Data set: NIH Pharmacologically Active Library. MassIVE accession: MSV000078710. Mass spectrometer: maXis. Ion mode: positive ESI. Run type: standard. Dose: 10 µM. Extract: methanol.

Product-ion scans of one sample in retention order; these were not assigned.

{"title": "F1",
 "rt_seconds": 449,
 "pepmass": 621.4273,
 "peaks": [[621.419, 100], [618.423, 55], [618.908, 36], [619.385, 36], [188.092, 33], [219.113, 30], [162.940, 28], [592.396, 28], [309.320, 27], [273.887, 26], [149.133, 26], [107.970, 24], [617.423, 24], [618.339, 24], [577.354, 24], [357.243, 23], [619.444, 23], [391.189, 23]]}

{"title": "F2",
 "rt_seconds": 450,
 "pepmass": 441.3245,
 "peaks": [[184.887, 100], [101.929, 85], [108.077, 80], [174.121, 80], [331.055, 80], [406.014, 75], [151.144, 73], [256.128, 71], [421.282, 71], [265.105, 69], [306.114, 69], [395.131, 69], [180.882, 67], [107.957, 65], [288.903, 64], [289.137, 64], [263.810, 60], [352.668, 60]]}

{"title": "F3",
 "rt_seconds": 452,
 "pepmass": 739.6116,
 "peaks": [[381.293, 100], [382.297, 82], [385.231, 53], [737.498, 50], [715.447, 38], [209.789, 34], [437.373, 33], [596.268, 30], [166.136, 27], [640.901, 27], [735.496, 27], [287.120, 27], [345.906, 27], [431.181, 27], [341.181, 26], [135.121, 25], [235.048, 25], [238.069, 25]]}

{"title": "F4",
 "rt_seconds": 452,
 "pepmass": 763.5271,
 "peaks": [[763.526, 100], [760.475, 54], [544.214, 52], [360.320, 41], [136.110, 40], [225.089, 40], [486.191, 38], [216.938, 37], [761.523, 37], [724.960, 35], [475.338, 34], [641.717, 34], [102.090, 34], [407.114, 34], [129.999, 32], [577.603, 31], [250.184, 28], [193.057, 28]]}

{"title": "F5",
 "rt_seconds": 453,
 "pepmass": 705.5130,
 "peaks": [[705.516, 100], [510.335, 27], [528.762, 27], [340.178, 26], [669.335, 24], [479.262, 22], [597.386, 22], [408.746, 21], [647.377, 21], [272.831, 21], [590.372, 21], [692.430, 20], [184.898, 19], [157.116, 18], [608.391, 18], [703.530, 18], [281.105, 18], [328.056, 18]]}

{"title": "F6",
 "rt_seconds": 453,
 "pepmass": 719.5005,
 "peaks": [[381.285, 100], [385.222, 100], [226.989, 94], [673.498, 91], [640.180, 83], [283.037, 81], [404.288, 78], [266.162, 77], [613.089, 75], [691.105, 75], [695.649, 73], [487.187, 72], [694.159, 72], [717.461, 70], [252.877, 69], [411.923, 67], [190.917, 66], [480.280, 63]]}

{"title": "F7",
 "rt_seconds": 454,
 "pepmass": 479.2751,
 "peaks": [[402.173, 100], [114.964, 98], [475.020, 94], [265.153, 92], [335.210, 90], [242.115, 86], [431.234, 86], [114.089, 80], [178.202, 80], [149.023, 78], [211.117, 73], [348.056, 73], [234.209, 71], [259.929, 69], [107.968, 67], [238.152, 67], [238.920, 67], [301.061, 67]]}

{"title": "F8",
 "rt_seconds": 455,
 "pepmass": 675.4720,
 "peaks": [[629.480, 100], [201.012, 95], [156.937, 89], [185.106, 84], [673.381, 82], [366.260, 79], [101.061, 77], [365.837, 77], [419.233, 77], [359.145, 75], [387.238, 75], [208.057, 73], [226.953, 73], [634.401, 73], [505.342, 71], [672.443, 70], [630.482, 68], [150.084, 66]]}

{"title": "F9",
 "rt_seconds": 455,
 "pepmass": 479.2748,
 "peaks": [[122.099, 100], [477.331, 95], [248.860, 79], [319.099, 79], [253.098, 77], [251.044, 73], [431.288, 73], [105.067, 71], [185.117, 68], [240.171, 68], [242.097, 68], [185.887, 66], [205.100, 66], [284.163, 66], [216.891, 61], [173.127, 59], [207.020, 59], [290.289, 59]]}

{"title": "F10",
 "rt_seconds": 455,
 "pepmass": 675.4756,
 "peaks": [[675.469, 100], [472.800, 19], [672.454, 19], [108.088, 16], [672.929, 15], [198.206, 15], [601.162, 14], [184.894, 12], [363.041, 12], [604.406, 12], [101.063, 12], [491.295, 12], [355.218, 11], [390.241, 11], [488.946, 11], [503.993, 11], [175.131, 10], [473.473, 10]]}

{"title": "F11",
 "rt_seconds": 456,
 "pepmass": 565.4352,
 "peaks": [[563.378, 100], [310.303, 57], [519.362, 34], [563.441, 30], [191.101, 29], [262.932, 29], [241.138, 28], [282.281, 28], [562.345, 28], [279.090, 27], [368.985, 27], [121.111, 26], [225.872, 26], [159.113, 25], [215.177, 25], [452.262, 25], [222.941, 24], [226.956, 24]]}

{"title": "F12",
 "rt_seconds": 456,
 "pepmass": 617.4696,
 "peaks": [[615.388, 100], [525.344, 95], [612.896, 83], [178.933, 80], [278.209, 80], [302.140, 80], [615.738, 77], [615.428, 75], [202.160, 73], [533.261, 73], [173.109, 72], [529.476, 72], [309.340, 68], [355.136, 68], [384.436, 68], [226.947, 67], [276.903, 67], [184.998, 65]]}

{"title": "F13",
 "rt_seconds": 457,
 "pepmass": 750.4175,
 "peaks": [[709.372, 100], [711.373, 75], [710.378, 60], [712.372, 48], [694.355, 29], [695.348, 29], [711.475, 21], [458.271, 21], [693.364, 20], [574.378, 16], [606.399, 16], [654.343, 16], [450.173, 15], [484.822, 15], [696.425, 15], [707.367, 15], [457.236, 14], [710.477, 14]]}

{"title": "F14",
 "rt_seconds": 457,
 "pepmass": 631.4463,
 "peaks": [[226.950, 100], [151.154, 62], [53.942, 59], [600.391, 57], [173.111, 56], [603.438, 56], [244.167, 55], [501.841, 51], [357.051, 48], [619.665, 48], [409.752, 47], [466.230, 47], [559.314, 47], [271.173, 45], [454.007, 45], [355.068, 44], [628.919, 44], [184.884, 42]]}

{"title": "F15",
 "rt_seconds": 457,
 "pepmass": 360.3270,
 "peaks": [[149.027, 100], [122.092, 51], [104.109, 42], [277.128, 35], [343.124, 35], [240.168, 32], [196.110, 30], [358.207, 30], [280.178, 28], [302.119, 26], [254.188, 18]]}

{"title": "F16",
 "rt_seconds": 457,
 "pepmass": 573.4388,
 "peaks": [[573.432, 100], [117.074, 24], [144.986, 23], [283.268, 19], [389.133, 19], [425.258, 19], [349.190, 18], [457.278, 18], [548.303, 17], [166.113, 17], [128.955, 17], [310.679, 17], [331.055, 17], [270.898, 16], [107.972, 16], [252.064, 16], [162.186, 15], [519.209, 15]]}

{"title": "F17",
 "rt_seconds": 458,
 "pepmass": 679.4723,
 "peaks": [[677.448, 100], [495.267, 95], [663.434, 67], [426.026, 59], [252.880, 57], [677.387, 55], [575.347, 53], [284.814, 52], [439.209, 51], [676.842, 49], [111.042, 48], [399.145, 47], [453.693, 47], [383.129, 46], [497.278, 44], [552.332, 44], [325.293, 42], [607.998, 42]]}

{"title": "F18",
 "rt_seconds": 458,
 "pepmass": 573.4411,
 "peaks": [[573.439, 100], [129.990, 28], [133.090, 27], [201.869, 27], [571.358, 26], [333.217, 23], [571.867, 23], [362.234, 22], [520.207, 22], [105.065, 21], [382.079, 21], [494.308, 20], [571.407, 20], [371.102, 19], [261.118, 19], [280.858, 19], [191.150, 18], [261.150, 18]]}

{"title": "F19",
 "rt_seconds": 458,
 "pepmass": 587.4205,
 "peaks": [[519.267, 100], [335.156, 98], [541.418, 98], [162.019, 97], [184.890, 86], [526.312, 76], [585.869, 76], [497.415, 73], [521.265, 73], [575.920, 73], [419.083, 71], [419.413, 71], [578.866, 71], [584.818, 71], [330.147, 68], [306.205, 66], [287.147, 64], [222.930, 63]]}

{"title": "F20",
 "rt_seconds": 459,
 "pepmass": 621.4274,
 "peaks": [[619.426, 100], [618.451, 72], [618.909, 68], [265.958, 67], [312.302, 67], [311.293, 61], [467.822, 61], [338.342, 58], [568.356, 57], [447.269, 54], [551.309, 54], [102.028, 52], [619.484, 52], [619.745, 52], [521.610, 51], [315.232, 49], [559.352, 49], [538.324, 48]]}

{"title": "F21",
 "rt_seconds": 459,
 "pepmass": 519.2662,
 "peaks": [[519.259, 100], [517.372, 50], [517.265, 25], [108.842, 23], [258.206, 23], [371.225, 23], [186.887, 21], [307.113, 21], [313.200, 21], [256.122, 20], [354.191, 20], [230.155, 19], [516.363, 19], [136.110, 19], [322.178, 18], [348.892, 18], [210.121, 18], [342.229, 18]]}

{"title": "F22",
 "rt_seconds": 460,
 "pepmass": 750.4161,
 "peaks": [[709.387, 100], [710.379, 80], [711.382, 46], [712.377, 23], [695.337, 22], [693.355, 18], [729.469, 14], [632.444, 13], [487.161, 12], [473.145, 12], [694.352, 12], [184.892, 11], [474.310, 11], [339.294, 9], [176.935, 9], [489.185, 9], [117.093, 8], [330.411, 8]]}

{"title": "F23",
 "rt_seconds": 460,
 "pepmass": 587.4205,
 "peaks": [[540.428, 100], [519.257, 93], [160.995, 87], [304.821, 83], [584.521, 83], [415.226, 80], [282.274, 78], [540.511, 76], [547.384, 76], [286.850, 74], [344.734, 74], [231.216, 72], [584.382, 72], [281.192, 69], [335.864, 69], [523.244, 69], [578.637, 69], [305.200, 63]]}

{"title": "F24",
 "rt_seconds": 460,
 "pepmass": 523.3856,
 "peaks": [[521.283, 100], [256.163, 65], [275.127, 59], [171.101, 58], [438.223, 58], [186.132, 57], [107.962, 52], [521.320, 52], [263.836, 51], [282.107, 49], [252.883, 46], [424.065, 46], [113.092, 44], [225.882, 44], [321.925, 44], [184.885, 42], [382.768, 42], [307.185, 41]]}

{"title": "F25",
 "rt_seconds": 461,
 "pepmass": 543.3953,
 "peaks": [[185.117, 100], [192.123, 98], [250.146, 98], [292.864, 98], [236.959, 96], [474.296, 96], [388.316, 94], [407.442, 94], [528.775, 94], [501.399, 92], [303.893, 90], [541.371, 90], [261.104, 80], [336.231, 76], [341.264, 74], [514.276, 74], [401.997, 72], [536.496, 72]]}

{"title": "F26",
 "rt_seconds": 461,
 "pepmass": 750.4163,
 "peaks": [[709.379, 100], [710.381, 47], [711.380, 40], [693.340, 38], [713.378, 14], [712.378, 14], [695.361, 14], [711.443, 12], [655.304, 12], [317.036, 9], [487.191, 9], [558.203, 9], [637.272, 8], [694.376, 8], [419.869, 8], [370.205, 8], [394.996, 8], [721.383, 8]]}

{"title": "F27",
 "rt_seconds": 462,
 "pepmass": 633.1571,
 "peaks": [[631.432, 100], [219.168, 37], [301.141, 31], [629.413, 30], [555.381, 29], [297.927, 28], [265.964, 27], [284.861, 27], [545.407, 27], [378.817, 27], [631.172, 27], [267.160, 26], [184.884, 25], [323.114, 25], [343.201, 25], [433.286, 25], [599.215, 25], [176.022, 24]]}

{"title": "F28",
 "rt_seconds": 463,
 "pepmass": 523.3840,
 "peaks": [[523.378, 100], [184.889, 61], [230.146, 36], [271.284, 35], [355.165, 34], [191.183, 33], [426.042, 33], [236.928, 32], [146.907, 31], [215.775, 31], [107.968, 30], [259.881, 30], [265.902, 30], [272.334, 30], [273.235, 27], [521.409, 27], [147.061, 26], [242.850, 26]]}

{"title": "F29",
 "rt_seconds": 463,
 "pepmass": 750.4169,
 "peaks": [[709.378, 100], [711.377, 60], [710.385, 40], [693.343, 19], [712.385, 14], [695.347, 11], [331.149, 9], [653.323, 8], [333.076, 8], [299.029, 7], [609.677, 7], [696.340, 7], [135.003, 7], [505.205, 7], [641.404, 7], [485.905, 7], [742.512, 6], [540.371, 6]]}

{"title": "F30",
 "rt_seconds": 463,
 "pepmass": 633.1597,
 "peaks": [[631.430, 100], [129.992, 44], [228.058, 41], [303.054, 41], [586.046, 38], [138.093, 38], [512.319, 37], [630.062, 37], [356.066, 32], [374.294, 32], [286.112, 31], [327.238, 31], [240.971, 30], [357.068, 30], [377.319, 30], [263.115, 30], [507.380, 29], [554.443, 29]]}

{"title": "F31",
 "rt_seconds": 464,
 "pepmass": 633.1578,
 "peaks": [[339.045, 100], [207.029, 86], [224.069, 74], [357.066, 74], [346.232, 73], [276.092, 69], [46.023, 68], [355.074, 66], [185.082, 65], [426.709, 65], [509.477, 65], [186.906, 64], [251.957, 64], [289.096, 64], [223.058, 62], [309.127, 62], [418.872, 62], [142.942, 61]]}

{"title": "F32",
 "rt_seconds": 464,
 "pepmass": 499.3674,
 "peaks": [[499.361, 100], [497.323, 21], [110.037, 17], [158.966, 17], [274.220, 16], [214.162, 16], [171.031, 15], [225.887, 15], [496.821, 15], [421.409, 14], [441.199, 13], [497.455, 13], [179.024, 13], [162.958, 12], [287.110, 12], [339.250, 12], [236.142, 11], [497.810, 11]]}

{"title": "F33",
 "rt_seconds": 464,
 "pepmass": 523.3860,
 "peaks": [[274.919, 100], [481.363, 73], [339.184, 72], [283.255, 69], [384.315, 69], [449.220, 67], [297.203, 66], [118.970, 56], [368.179, 56], [123.119, 55], [479.696, 55], [419.202, 53], [437.211, 53], [265.848, 52], [447.235, 52], [518.900, 52], [484.275, 50], [336.108, 48]]}

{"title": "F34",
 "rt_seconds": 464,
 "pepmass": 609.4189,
 "peaks": [[609.414, 100], [249.140, 26], [167.847, 25], [578.833, 23], [184.887, 22], [290.937, 21], [466.196, 21], [129.979, 19], [448.301, 19], [281.055, 19], [606.454, 19], [285.016, 19], [188.939, 18], [214.973, 18], [130.948, 17], [373.172, 17], [311.290, 17], [359.044, 17]]}

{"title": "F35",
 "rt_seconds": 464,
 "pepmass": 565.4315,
 "peaks": [[563.375, 100], [117.104, 34], [268.209, 29], [94.063, 25], [158.963, 23], [282.268, 23], [415.185, 22], [184.894, 21], [247.162, 21], [277.181, 20], [562.336, 20], [299.886, 19], [364.248, 19], [261.102, 19], [369.203, 18], [417.256, 18], [445.276, 18], [494.246, 18]]}

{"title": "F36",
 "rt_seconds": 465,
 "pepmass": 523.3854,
 "peaks": [[523.381, 100], [521.333, 77], [208.928, 51], [500.358, 51], [473.292, 47], [297.244, 46], [416.370, 45], [135.100, 44], [112.959, 42], [346.729, 42], [451.264, 42], [458.301, 40], [270.103, 38], [325.689, 38], [521.429, 38], [364.297, 37], [294.164, 36], [345.854, 36]]}

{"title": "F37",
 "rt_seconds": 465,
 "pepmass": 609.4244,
 "peaks": [[609.419, 100], [163.019, 17], [150.939, 16], [104.032, 15], [441.220, 14], [341.001, 14], [452.279, 14], [343.357, 13], [369.203, 13], [526.212, 13], [565.323, 13], [170.948, 13], [196.967, 13], [302.151, 13], [348.796, 13], [607.404, 12], [251.025, 12], [199.973, 12]]}

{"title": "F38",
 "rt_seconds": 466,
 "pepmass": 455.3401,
 "peaks": [[455.336, 100], [147.120, 14], [274.263, 13], [453.393, 13], [197.051, 13], [337.280, 13], [186.086, 12], [186.124, 12], [194.084, 12], [453.431, 12], [162.912, 12], [196.102, 12], [310.963, 11], [123.115, 11], [413.670, 10], [336.265, 10], [289.154, 10], [225.107, 9]]}

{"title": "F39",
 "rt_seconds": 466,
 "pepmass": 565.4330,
 "peaks": [[563.374, 100], [565.426, 51], [510.821, 32], [274.105, 25], [357.191, 25], [398.947, 25], [203.138, 24], [283.285, 24], [146.100, 23], [282.291, 23], [446.402, 23], [227.983, 23], [284.815, 21], [291.885, 21], [389.278, 20], [563.890, 20], [331.095, 19], [158.965, 19]]}

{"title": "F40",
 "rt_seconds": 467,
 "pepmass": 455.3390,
 "peaks": [[184.882, 100], [345.211, 60], [135.116, 52], [183.105, 51], [308.197, 51], [386.339, 51], [453.278, 49], [246.097, 47], [390.174, 47], [270.197, 46], [337.225, 46], [351.250, 46], [427.317, 46], [151.152, 45], [235.127, 45], [248.223, 44], [287.143, 40], [187.157, 39]]}

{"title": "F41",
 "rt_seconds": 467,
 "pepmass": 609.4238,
 "peaks": [[606.409, 100], [454.393, 92], [226.944, 90], [163.041, 88], [554.875, 88], [587.822, 88], [164.953, 86], [243.132, 85], [356.807, 81], [607.370, 80], [293.066, 78], [291.157, 76], [190.147, 75], [196.973, 75], [282.053, 73], [568.465, 73], [571.096, 73], [207.048, 71]]}

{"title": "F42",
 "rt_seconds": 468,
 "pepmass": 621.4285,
 "peaks": [[340.351, 100], [619.418, 77], [223.873, 67], [181.802, 62], [128.955, 60], [239.108, 57], [284.301, 57], [525.358, 57], [190.966, 56], [331.899, 56], [618.462, 56], [611.114, 55], [274.141, 54], [345.207, 54], [473.266, 54], [613.394, 52], [220.245, 50], [588.266, 50]]}

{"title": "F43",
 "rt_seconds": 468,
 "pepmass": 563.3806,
 "peaks": [[563.373, 100], [561.402, 79], [282.275, 30], [327.336, 29], [213.013, 29], [181.174, 28], [157.071, 26], [395.116, 26], [185.093, 24], [395.147, 24], [320.858, 23], [479.504, 23], [283.276, 23], [335.251, 23], [122.095, 22], [200.147, 22], [397.128, 22], [561.855, 21]]}

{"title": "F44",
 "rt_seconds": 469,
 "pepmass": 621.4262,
 "peaks": [[621.418, 100], [315.210, 22], [150.138, 21], [340.354, 21], [101.061, 21], [277.138, 21], [195.064, 20], [296.901, 20], [209.101, 19], [349.875, 19], [563.408, 18], [283.268, 18], [342.203, 18], [427.799, 18], [602.353, 18], [618.418, 18], [182.963, 17], [240.863, 17]]}

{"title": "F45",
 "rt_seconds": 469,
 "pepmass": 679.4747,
 "peaks": [[495.263, 100], [676.471, 80], [650.764, 55], [496.290, 54], [677.415, 52], [677.452, 52], [402.149, 51], [231.210, 49], [233.175, 48], [456.203, 48], [129.988, 44], [172.839, 44], [158.970, 43], [453.215, 43], [295.185, 42], [607.390, 41], [383.136, 38], [554.355, 38]]}

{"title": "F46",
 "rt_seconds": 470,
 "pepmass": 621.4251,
 "peaks": [[621.418, 100], [269.877, 27], [311.297, 26], [603.375, 26], [250.777, 26], [270.139, 22], [140.042, 21], [249.034, 21], [351.347, 20], [584.878, 20], [618.324, 20], [232.990, 20], [242.838, 20], [261.086, 20], [619.746, 20], [273.098, 20], [340.357, 20], [341.240, 20]]}

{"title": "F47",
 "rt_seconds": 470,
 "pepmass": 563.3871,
 "peaks": [[107.076, 100], [310.306, 98], [561.387, 94], [240.961, 87], [561.874, 82], [249.144, 81], [124.115, 77], [184.889, 77], [226.951, 74], [361.155, 73], [448.149, 71], [252.874, 69], [259.122, 68], [282.288, 68], [147.009, 66], [158.963, 66], [452.364, 66], [313.221, 65]]}

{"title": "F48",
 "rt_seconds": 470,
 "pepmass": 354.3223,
 "peaks": [[189.128, 100], [282.204, 98], [268.203, 91], [109.098, 89], [125.858, 89], [191.996, 87], [285.147, 87], [310.112, 87], [335.226, 81], [167.074, 78], [186.137, 78], [201.886, 78], [263.110, 78], [297.138, 78], [184.114, 76], [149.096, 74], [162.133, 74], [218.039, 74]]}

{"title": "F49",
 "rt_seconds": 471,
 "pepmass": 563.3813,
 "peaks": [[561.382, 100], [226.936, 98], [560.380, 77], [356.304, 60], [385.311, 60], [561.402, 60], [560.458, 56], [184.894, 54], [521.384, 53], [548.477, 52], [493.416, 51], [213.112, 50], [561.879, 50], [347.111, 49], [135.119, 47], [321.193, 46], [522.388, 46], [177.157, 44]]}

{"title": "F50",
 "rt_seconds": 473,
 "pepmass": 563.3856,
 "peaks": [[342.303, 100], [57.973, 95], [283.278, 95], [560.387, 90], [561.402, 90], [378.237, 84], [561.563, 84], [217.099, 76], [502.306, 70], [561.361, 70], [220.089, 68], [310.304, 68], [369.207, 67], [493.278, 65], [283.155, 63], [403.080, 63], [184.893, 62], [197.155, 62]]}

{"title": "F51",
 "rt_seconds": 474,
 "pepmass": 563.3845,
 "peaks": [[561.377, 100], [357.225, 76], [561.408, 64], [97.085, 62], [133.086, 62], [184.168, 62], [169.004, 60], [266.296, 59], [301.166, 56], [129.977, 52], [184.886, 51], [158.969, 48], [378.171, 48], [543.337, 48], [165.055, 47], [437.095, 47], [161.862, 44], [282.276, 44]]}

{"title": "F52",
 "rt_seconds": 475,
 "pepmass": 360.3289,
 "peaks": [[287.181, 100], [190.895, 73], [276.072, 60], [149.023, 59], [173.009, 56], [174.118, 56], [313.196, 56], [164.113, 55], [358.346, 55], [207.877, 52], [328.204, 52], [326.120, 49], [270.211, 48], [258.222, 47], [344.294, 43], [72.941, 41], [324.218, 39], [234.109, 36]]}

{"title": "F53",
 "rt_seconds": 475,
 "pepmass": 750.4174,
 "peaks": [[709.378, 100], [711.382, 43], [710.383, 43], [693.345, 21], [712.378, 21], [695.353, 13], [694.354, 12], [696.347, 7], [655.300, 6], [471.148, 5], [653.325, 5], [713.390, 5], [333.060, 4], [387.200, 4], [489.181, 4], [299.021, 4], [521.197, 4], [331.151, 4]]}

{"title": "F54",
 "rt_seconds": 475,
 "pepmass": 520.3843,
 "peaks": [[464.311, 100], [219.173, 94], [220.175, 61], [301.198, 48], [465.306, 43], [163.112, 37], [300.194, 27], [302.211, 26], [205.154, 25], [481.280, 25], [408.250, 22], [203.142, 21], [204.263, 21], [282.248, 21], [221.186, 19], [420.515, 19], [184.885, 18], [303.200, 18]]}

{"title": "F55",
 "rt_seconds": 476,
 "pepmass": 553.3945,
 "peaks": [[313.176, 100], [551.349, 89], [312.200, 77], [112.053, 67], [169.019, 59], [553.397, 57], [535.364, 53], [314.178, 52], [458.310, 52], [376.239, 50], [81.117, 49], [440.844, 49], [184.901, 48], [143.013, 41], [528.621, 41], [529.985, 40], [227.953, 39], [256.084, 39]]}

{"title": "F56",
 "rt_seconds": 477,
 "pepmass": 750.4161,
 "peaks": [[709.378, 100], [711.381, 46], [710.381, 39], [693.346, 18], [712.380, 16], [695.354, 10], [694.348, 7], [333.070, 6], [653.318, 6], [331.141, 5], [487.180, 4], [387.197, 4], [631.436, 4], [696.353, 4], [713.380, 4], [655.319, 3], [709.608, 3], [709.282, 3]]}

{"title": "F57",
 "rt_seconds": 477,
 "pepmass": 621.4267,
 "peaks": [[618.403, 100], [242.962, 73], [115.086, 68], [400.236, 67], [132.987, 64], [387.768, 64], [596.321, 63], [107.970, 59], [159.063, 59], [231.092, 59], [347.767, 57], [392.761, 57], [276.694, 56], [310.304, 56], [316.187, 56], [538.611, 56], [284.821, 54], [311.121, 54]]}

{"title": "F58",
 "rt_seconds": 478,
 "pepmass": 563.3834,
 "peaks": [[226.952, 100], [561.384, 83], [314.345, 63], [66.048, 62], [266.175, 61], [191.046, 60], [197.115, 60], [516.328, 57], [213.158, 55], [230.158, 54], [459.798, 54], [254.919, 53], [216.932, 52], [369.203, 52], [267.720, 51], [307.104, 51], [334.774, 51], [493.671, 49]]}

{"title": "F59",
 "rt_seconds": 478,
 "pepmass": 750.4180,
 "peaks": [[709.378, 100], [710.387, 53], [711.380, 53], [693.347, 38], [695.349, 24], [694.350, 20], [712.379, 16], [631.428, 11], [487.184, 10], [696.360, 10], [653.318, 8], [521.225, 8], [505.186, 6], [523.235, 6], [129.985, 6], [333.062, 5], [219.092, 5], [447.154, 5]]}

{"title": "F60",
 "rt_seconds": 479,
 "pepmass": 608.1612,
 "peaks": [[196.970, 100], [169.926, 66], [606.383, 60], [167.929, 48], [214.984, 47], [224.972, 44], [414.941, 44], [168.938, 42], [249.127, 42], [416.938, 41], [187.947, 34], [253.041, 33], [252.982, 33], [293.064, 33], [430.004, 31], [142.937, 31], [276.185, 31], [153.957, 30]]}

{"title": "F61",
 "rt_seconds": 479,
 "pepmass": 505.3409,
 "peaks": [[158.961, 100], [299.214, 100], [186.129, 91], [251.111, 91], [185.885, 88], [493.256, 82], [198.128, 77], [255.864, 77], [453.427, 75], [459.423, 75], [306.174, 73], [362.192, 73], [171.067, 71], [238.106, 68], [414.241, 66], [503.364, 66], [147.112, 64], [169.068, 64]]}

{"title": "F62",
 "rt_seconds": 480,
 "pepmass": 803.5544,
 "peaks": [[413.266, 100], [301.141, 41], [414.268, 33], [302.150, 12], [189.012, 10], [129.988, 9], [415.275, 9], [784.522, 8], [365.842, 7], [532.018, 7], [349.298, 6], [607.401, 6], [729.663, 6], [801.761, 6], [123.102, 6], [173.117, 6], [200.061, 6], [243.934, 6]]}

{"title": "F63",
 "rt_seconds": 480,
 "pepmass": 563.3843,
 "peaks": [[561.387, 100], [561.348, 42], [329.280, 38], [186.023, 37], [190.167, 37], [520.258, 35], [173.081, 33], [317.041, 33], [255.877, 33], [242.854, 31], [375.259, 31], [146.057, 30], [371.291, 30], [523.390, 29], [496.320, 28], [171.095, 28], [415.275, 27], [560.413, 27]]}

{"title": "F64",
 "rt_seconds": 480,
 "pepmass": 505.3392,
 "peaks": [[505.339, 100], [184.882, 62], [166.095, 42], [281.051, 39], [228.032, 38], [337.127, 38], [502.393, 38], [197.986, 35], [144.079, 34], [225.135, 34], [341.796, 32], [199.001, 31], [243.832, 31], [344.203, 31], [230.001, 29], [282.054, 29], [375.194, 28], [129.988, 28]]}

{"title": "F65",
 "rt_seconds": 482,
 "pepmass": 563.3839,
 "peaks": [[561.394, 100], [252.883, 68], [558.670, 59], [305.237, 55], [416.427, 55], [299.310, 54], [321.981, 54], [209.135, 53], [379.197, 51], [452.190, 51], [561.317, 49], [448.267, 48], [469.325, 47], [376.227, 46], [151.069, 45], [105.080, 44], [254.189, 44], [502.863, 44]]}

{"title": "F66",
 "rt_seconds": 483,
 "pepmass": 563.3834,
 "peaks": [[563.376, 100], [184.886, 16], [561.394, 16], [135.118, 11], [248.195, 11], [136.106, 11], [158.965, 10], [375.123, 10], [140.075, 10], [137.134, 9], [107.964, 9], [195.103, 9], [217.099, 9], [389.895, 9], [436.329, 9], [517.351, 9], [561.376, 9], [150.189, 9]]}

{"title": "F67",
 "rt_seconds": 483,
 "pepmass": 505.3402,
 "peaks": [[503.338, 100], [393.223, 97], [199.132, 79], [104.969, 70], [109.100, 69], [114.089, 69], [151.105, 69], [294.092, 69], [332.146, 69], [448.245, 67], [185.885, 64], [226.100, 64], [133.978, 63], [476.241, 61], [193.087, 60], [503.290, 60], [184.884, 55], [200.100, 55]]}

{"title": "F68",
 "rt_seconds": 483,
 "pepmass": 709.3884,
 "peaks": [[707.158, 100], [664.411, 72], [284.814, 67], [475.793, 67], [658.402, 67], [238.048, 66], [707.485, 65], [707.785, 61], [226.961, 58], [387.192, 58], [642.554, 58], [700.956, 58], [171.015, 55], [691.665, 55], [186.890, 53], [440.196, 53], [555.358, 52], [237.106, 51]]}

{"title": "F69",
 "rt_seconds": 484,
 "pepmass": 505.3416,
 "peaks": [[483.321, 100], [347.172, 72], [499.815, 67], [235.052, 57], [263.145, 54], [348.198, 54], [183.100, 51], [187.151, 47], [304.960, 46], [90.063, 45], [323.834, 43], [348.172, 43], [377.204, 43], [465.294, 43], [316.335, 42], [502.334, 41], [119.942, 40], [190.875, 40]]}

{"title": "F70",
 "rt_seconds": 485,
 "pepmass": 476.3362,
 "peaks": [[235.049, 100], [347.178, 40], [66.947, 25], [222.113, 25], [203.120, 23], [95.050, 21], [134.998, 21], [292.125, 20], [309.204, 20], [431.300, 20], [90.975, 19], [243.216, 19], [159.023, 18], [193.103, 18], [231.128, 18], [378.314, 18], [268.143, 18], [291.118, 18]]}

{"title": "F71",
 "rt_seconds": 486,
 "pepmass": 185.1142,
 "peaks": [[98.962, 100], [155.057, 88], [170.085, 84], [168.081, 78], [153.064, 68], [130.081, 60], [57.067, 46], [128.062, 45], [171.111, 45], [115.056, 43], [141.975, 42], [148.960, 40], [170.066, 40], [127.115, 39], [117.061, 38], [159.088, 37], [156.058, 35], [100.955, 24]]}

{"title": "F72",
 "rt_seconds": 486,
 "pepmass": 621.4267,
 "peaks": [[621.417, 100], [519.326, 26], [619.423, 23], [268.277, 20], [136.110, 18], [399.241, 18], [226.956, 17], [618.405, 17], [170.942, 17], [217.023, 17], [219.033, 17], [269.867, 17], [342.299, 17], [107.103, 16], [176.025, 16], [179.176, 16], [284.809, 16], [580.351, 16]]}

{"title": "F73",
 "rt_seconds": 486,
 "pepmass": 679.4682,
 "peaks": [[495.278, 100], [512.243, 89], [604.406, 89], [677.479, 84], [677.517, 83], [285.154, 81], [211.129, 79], [457.185, 73], [307.170, 70], [316.877, 70], [343.076, 70], [589.386, 70], [635.540, 70], [319.013, 68], [389.207, 68], [677.912, 68], [184.890, 65], [586.452, 65]]}

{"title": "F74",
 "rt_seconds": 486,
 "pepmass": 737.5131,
 "peaks": [[735.371, 100], [517.337, 84], [539.058, 79], [413.265, 74], [504.345, 73], [663.452, 73], [184.884, 70], [227.193, 70], [329.261, 69], [686.445, 65], [436.757, 62], [287.191, 61], [453.316, 60], [457.040, 60], [154.055, 59], [294.963, 59], [367.304, 59], [628.101, 59]]}
